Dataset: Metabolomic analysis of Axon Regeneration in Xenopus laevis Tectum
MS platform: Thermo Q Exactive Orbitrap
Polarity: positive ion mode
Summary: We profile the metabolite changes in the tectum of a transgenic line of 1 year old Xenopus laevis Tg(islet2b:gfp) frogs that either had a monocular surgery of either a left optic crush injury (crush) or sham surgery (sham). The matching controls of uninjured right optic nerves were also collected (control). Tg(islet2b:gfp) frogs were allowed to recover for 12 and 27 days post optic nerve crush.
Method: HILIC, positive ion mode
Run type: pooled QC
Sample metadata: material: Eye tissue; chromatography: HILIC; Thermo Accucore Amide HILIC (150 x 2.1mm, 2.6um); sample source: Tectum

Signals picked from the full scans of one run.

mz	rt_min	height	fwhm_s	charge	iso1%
103.095	3.03	9.4e4	2	-	-
137.043	3.03	8.4e4	5	-	-
101.107	3.03	6.7e4	6	-	-
79.990	3.04	2.8e5	4	-	-
141.138	3.04	2.7e5	10	1	10
282.314	3.04	1.9e5	7	1	19
320.288	3.04	1.3e5	7	1	17
872.538	3.04	8.5e4	7	-	-
203.174	3.04	7.7e4	6	-	-
916.565	3.04	6.9e4	10	1	55
453.207	3.04	3.9e4	6	-	-
115.123	3.04	3.7e4	7	-	-
106.065	3.04	3.7e4	9	-	-
390.335	3.04	3.4e4	7	-	-
233.200	3.05	3.7e5	7	-	-
228.231	3.05	3.5e5	8	1	12
159.027	3.05	2.8e5	6	-	-
167.154	3.05	2.7e5	7	1	11
182.190	3.05	2.6e5	8	1	11
258.278	3.05	1.9e5	11	1	13
124.087	3.05	1.9e5	8	-	-
195.122	3.05	1.8e5	7	-	-
251.184	3.05	1.8e5	7	-	-
217.104	3.05	1.8e5	7	-	-
180.058	3.05	1.6e5	6	-	-
198.097	3.05	1.4e5	6	-	-
133.076	3.05	1.3e5	6	-	-
196.205	3.05	1.3e5	8	1	14
273.166	3.05	1.2e5	7	1	13
240.179	3.05	1.2e5	11	-	-
208.117	3.05	1.1e5	7	-	-
261.130	3.05	1.1e5	6	-	-
166.072	3.05	1.1e5	7	-	-
215.124	3.05	9.8e4	7	-	-
305.155	3.05	9.3e4	7	-	-
239.148	3.05	8.8e4	7	-	-
116.107	3.05	8.5e4	7	-	-
312.288	3.05	7.4e4	7	-	-
250.104	3.05	7.4e4	8	-	-
153.138	3.05	7.4e4	7	-	-
291.215	3.05	6.9e4	6	-	-
360.236	3.05	6.6e4	10	-	-
210.134	3.05	6.0e4	8	-	-
119.118	3.05	5.3e4	8	-	-
184.170	3.05	4.7e4	7	-	-
337.145	3.05	3.8e4	13	-	-
213.138	3.05	3.5e4	7	-	-
313.197	3.05	3.3e4	7	-	-
111.092	3.08	1.6e5	8	-	-
228.268	3.10	3.2e5	7	1	14
139.122	3.10	2.7e5	7	1	7
230.247	3.10	2.0e5	7	1	14
236.149	3.10	1.9e5	8	1	11
352.181	3.10	1.4e5	10	1	23
155.117	3.10	1.2e5	7	-	-
243.148	3.10	1.2e5	10	-	-
256.262	3.10	1.1e5	7	1	14
132.101	3.10	1.0e5	7	-	-
127.123	3.10	9.7e4	7	-	-
346.221	3.10	9.0e4	10	1	20
319.294	3.10	7.4e4	11	-	-
155.144	3.10	5.4e4	10	-	-
188.164	3.10	4.2e4	7	-	-
296.293	3.10	4.2e4	7	-	-
369.382	3.10	3.7e4	10	-	-
170.155	3.10	3.6e4	6	-	-
155.154	3.10	3.6e4	7	-	-
178.072	3.11	2.5e5	10	-	-
252.143	3.11	4.1e4	10	-	-
776.556	3.11	3.9e4	10	-	-
87.092	3.15	1.8e5	4	-	-
79.990	3.15	8.4e4	4	-	-
136.049	3.15	3.9e4	6	-	-
146.117	3.16	3.7e5	3	-	-
105.110	3.22	2.9e5	4	-	-
88.112	3.22	2.6e5	4	-	-
79.990	3.22	1.3e5	4	-	-
342.335	3.22	1.1e5	4	-	-
186.148	3.22	9.0e4	19	-	-
103.095	3.22	5.4e4	3	-	-
340.319	3.22	4.1e4	3	-	-
296.293	3.22	3.9e4	3	-	-
368.350	3.22	3.4e4	3	-	-
84.284	3.25	4.7e4	14	-	-
299.304	3.30	4.0e5	16	-	-
81.393	3.30	3.9e5	13	-	-
89.617	3.30	3.8e5	14	-	-
818.603	3.30	3.7e5	14	1	63
878.566	3.30	3.6e5	8	1	69
81.505	3.30	3.1e5	15	-	-
756.551	3.30	3.0e5	16	1	53
794.604	3.30	3.0e5	14	1	49
746.567	3.30	3.0e5	15	-	-
854.566	3.30	2.9e5	8	1	56
792.551	3.30	2.9e5	16	1	48
84.620	3.30	2.8e5	15	-	-
716.556	3.30	2.7e5	15	1	37
772.619	3.30	2.5e5	15	1	52
313.320	3.30	2.2e5	19	-	-
84.507	3.30	1.9e5	5	-	-
